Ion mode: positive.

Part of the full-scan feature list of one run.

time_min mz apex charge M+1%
7.58 207.136 1.9e4 1 11
7.58 687.387 1.8e4 1 41
7.58 700.488 1.7e4 1 34
7.58 128.061 1.0e4 - -
7.58 605.549 1.0e4 1 36
7.58 223.167 9.5e3 - -
7.58 203.179 9.5e3 1 19
7.58 790.554 9.4e3 1 27
7.58 115.053 8.6e3 - -
7.58 131.084 8.5e3 - -
7.58 171.115 7.9e3 - -
7.58 592.469 7.8e3 1 31
7.58 813.681 7.6e3 - -
7.58 177.163 7.4e3 - -
7.58 627.532 7.4e3 1 47
7.58 261.127 7.3e3 - -
7.58 794.597 7.0e3 - -
7.58 755.371 6.6e3 1 35
7.58 121.101 6.5e3 - -
7.58 191.178 6.2e3 - -
7.58 603.533 6.0e3 - -
7.58 175.147 6.0e3 - -
7.58 812.597 5.7e3 - -
7.58 167.106 5.7e3 - -
7.58 151.148 5.6e3 - -
7.58 149.093 5.5e3 - -
7.58 129.068 5.3e3 - -
7.58 147.116 5.2e3 - -
7.58 193.120 5.1e3 - -
7.58 271.282 5.0e3 - -
7.58 764.535 4.9e3 - -
7.58 796.584 4.9e3 - -
7.58 614.453 4.8e3 - -
7.58 145.099 4.8e3 - -
7.58 119.084 4.6e3 - -
7.58 358.154 4.6e3 - -
7.58 117.069 4.5e3 - -
7.59 788.612 2.2e4 - -
7.59 754.529 1.5e4 - -
7.59 746.601 1.2e4 1 44
7.59 217.158 1.0e4 - -
7.59 675.431 1.0e4 1 46
7.59 245.224 9.9e3 - -
7.59 789.625 9.4e3 - -
7.59 417.197 9.0e3 - -
7.59 732.548 8.9e3 - -
7.59 769.586 8.3e3 - -
7.59 365.173 8.2e3 - -
7.59 185.129 7.6e3 - -
7.59 346.271 6.1e3 - -
7.59 91.054 5.7e3 - -
7.59 105.069 5.7e3 - -
7.59 734.567 5.4e3 - -
7.59 137.131 5.1e3 - -
7.59 776.508 4.7e3 - -
7.59 163.147 4.5e3 - -
7.59 594.482 4.4e3 - -
7.59 836.608 4.4e3 - -
7.59 724.511 4.3e3 - -
7.59 480.344 2.2e4 1 25
7.59 705.524 1.4e4 1 27
7.59 850.548 6.6e3 - -
7.59 836.621 5.0e3 - -
7.59 896.536 4.8e3 1 51
7.60 502.327 5.6e3 - -
7.60 360.169 4.6e3 - -
7.60 411.179 9.3e3 1 27
7.60 427.306 6.6e3 - -
7.61 282.281 3.3e4 1 18
7.61 313.272 2.6e4 1 19
7.62 425.287 1.7e4 - -
7.63 510.353 5.0e3 - -
7.63 538.343 6.7e3 - -
7.63 149.082 5.6e3 - -
7.64 450.296 7.6e3 - -
7.64 546.485 6.2e3 1 44
7.64 133.063 5.1e3 - -
7.65 174.127 5.2e3 - -
7.65 387.182 3.2e4 1 22
7.65 369.209 2.4e4 1 20
7.65 385.180 7.4e3 - -
7.65 229.139 5.8e3 - -
7.65 247.167 5.6e3 - -
7.65 506.365 5.5e3 1 29
7.65 353.233 4.9e3 - -
7.67 182.961 4.7e3 - -
7.67 261.130 8.0e3 - -
7.67 218.151 4.3e3 - -
7.67 511.207 4.3e3 - -
7.68 820.516 1.2e4 1 40
7.68 161.132 9.8e3 - -
7.68 443.212 8.6e3 - -
7.68 406.263 7.4e3 - -
7.68 133.101 6.6e3 - -
7.68 796.583 6.6e3 - -
7.68 722.504 6.2e3 - -
7.68 764.541 5.1e3 - -
7.68 689.402 4.5e3 1 44
7.68 319.194 2.9e4 1 17
7.68 413.267 1.9e4 1 25
